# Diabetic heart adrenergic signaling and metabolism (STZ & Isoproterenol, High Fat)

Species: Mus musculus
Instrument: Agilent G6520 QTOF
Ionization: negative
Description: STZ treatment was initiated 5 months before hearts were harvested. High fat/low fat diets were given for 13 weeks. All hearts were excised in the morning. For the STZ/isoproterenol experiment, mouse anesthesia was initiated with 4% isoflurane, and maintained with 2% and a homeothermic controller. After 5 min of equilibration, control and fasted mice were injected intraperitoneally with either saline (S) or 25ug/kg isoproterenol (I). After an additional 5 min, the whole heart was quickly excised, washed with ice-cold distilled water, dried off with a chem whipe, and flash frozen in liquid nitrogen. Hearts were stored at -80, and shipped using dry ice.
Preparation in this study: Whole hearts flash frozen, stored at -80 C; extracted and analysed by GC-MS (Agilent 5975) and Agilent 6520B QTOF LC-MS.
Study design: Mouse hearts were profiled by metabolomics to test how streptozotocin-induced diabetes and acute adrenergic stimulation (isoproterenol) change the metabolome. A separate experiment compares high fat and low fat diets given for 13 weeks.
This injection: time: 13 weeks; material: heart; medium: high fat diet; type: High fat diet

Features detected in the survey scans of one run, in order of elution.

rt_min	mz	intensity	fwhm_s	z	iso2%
0.17	256.219	9.2e2	6	-	-
0.20	675.466	1.1e3	16	-	-
0.22	958.185	9.3e2	5	-	-
0.24	391.269	9.1e2	4	-	-
0.39	794.547	9.0e2	6	-	-
0.39	749.501	9.0e2	25	-	-
0.47	794.538	1.2e3	10	-	-
0.47	256.222	1.2e3	19	-	-
0.52	247.030	1.2e3	7	-	-
0.54	289.042	1.1e3	47	-	-
0.54	644.564	8.6e2	37	-	-
0.54	818.600	8.4e2	20	-	-
0.55	677.464	8.5e2	14	-	-
0.57	282.236	9.7e2	22	-	-
0.59	828.958	8.9e2	25	-	-
0.60	256.219	1.0e3	10	-	-
0.69	146.018	1.0e3	62	-	-
0.69	653.452	8.8e2	14	-	-
0.70	197.794	8.8e2	4	-	-
0.78	465.108	1.1e3	56	-	-
0.80	794.541	1.2e3	31	-	-
0.80	870.578	8.8e2	7	-	-
0.82	820.571	1.1e3	32	-	-
0.85	625.531	1.2e3	43	-	-
0.87	247.033	1.2e3	32	-	-
0.87	698.509	8.4e2	32	-	-
0.87	818.606	8.3e2	34	-	-
0.90	600.208	1.2e3	72	-	-
0.92	248.959	1.1e3	49	-	-
0.92	828.957	9.2e2	30	-	-
0.92	227.186	8.4e2	28	-	-
0.97	668.542	9.7e2	24	-	-
0.97	233.029	9.2e2	31	-	-
1.00	391.269	9.3e2	57	-	-
1.00	325.014	8.6e2	32	-	-
1.02	256.222	1.3e3	55	-	-
1.07	863.531	1.2e3	74	-	-
1.08	701.468	1.4e3	7	-	-
1.08	672.517	1.3e3	41	-	-
1.08	604.490	1.1e3	43	-	-
1.10	289.044	1.1e3	31	-	-
1.10	619.558	8.6e2	59	-	-
1.10	271.084	8.4e2	24	-	-
1.12	794.541	1.3e3	40	-	-
1.12	601.212	8.3e2	48	-	-
1.13	248.957	1.0e3	20	-	-
1.15	820.578	1.0e3	7	-	-
1.20	211.066	1.9e3	79	-	-
1.22	820.568	1.1e3	33	-	-
1.23	282.235	1.1e3	59	-	-
1.28	391.265	8.8e2	17	-	-
1.32	746.483	9.6e2	82	-	-
1.33	629.505	2.1e3	32	-	-
1.35	675.450	2.2e3	74	1	-
1.35	233.029	9.1e2	6	-	-
1.37	864.523	8.9e2	8	-	-
1.38	699.494	1.2e3	60	-	-
1.40	198.942	8.4e2	41	-	-
1.41	874.536	1.0e3	27	-	-
1.43	636.182	1.0e3	62	-	-
1.46	442.113	1.4e3	61	-	-
1.46	838.522	9.4e2	34	-	-
1.46	619.561	8.5e2	8	1	-
1.48	248.959	1.3e3	28	-	-
1.48	794.534	1.1e3	10	-	-
1.48	672.506	1.1e3	15	-	-
1.48	874.547	1.0e3	12	-	-
1.48	271.083	8.9e2	22	-	-
1.50	701.470	2.1e3	33	1	48
1.50	391.270	1.1e3	21	-	-
1.50	325.014	8.7e2	11	-	-
1.51	657.535	1.4e3	53	-	-
1.51	938.958	8.4e2	41	-	-
1.55	629.502	3.0e3	17	1	-
1.55	677.457	1.6e3	52	-	-
1.55	305.232	1.0e3	33	-	-
1.55	465.107	1.0e3	8	-	-
1.55	725.502	8.9e2	17	1	-
1.56	590.524	4.6e3	25	1	-
1.56	309.206	2.2e3	51	-	-
1.56	650.542	1.8e3	17	1	-
1.56	899.586	1.2e3	57	-	-
1.56	822.555	8.9e2	42	1	-
1.56	698.513	8.6e2	36	-	-
1.58	822.547	1.2e3	16	-	-
1.58	846.574	1.1e3	40	-	-
1.58	681.544	1.1e3	14	-	-
1.58	824.468	1.1e3	22	-	-
1.58	519.086	8.6e2	13	-	-
1.60	232.987	1.1e3	27	-	-
1.60	630.502	9.6e2	11	1	-
1.60	818.594	8.7e2	48	-	-
1.61	138.931	1.4e3	12	-	-
1.63	122.958	4.7e3	15	-	-
1.63	195.798	1.2e3	21	-	-
1.63	275.089	1.2e3	12	-	-
1.63	136.881	1.1e3	41	-	-
1.65	433.271	1.2e3	4	-	-
1.65	331.088	1.0e3	10	-	-
1.65	486.228	9.3e2	13	-	-
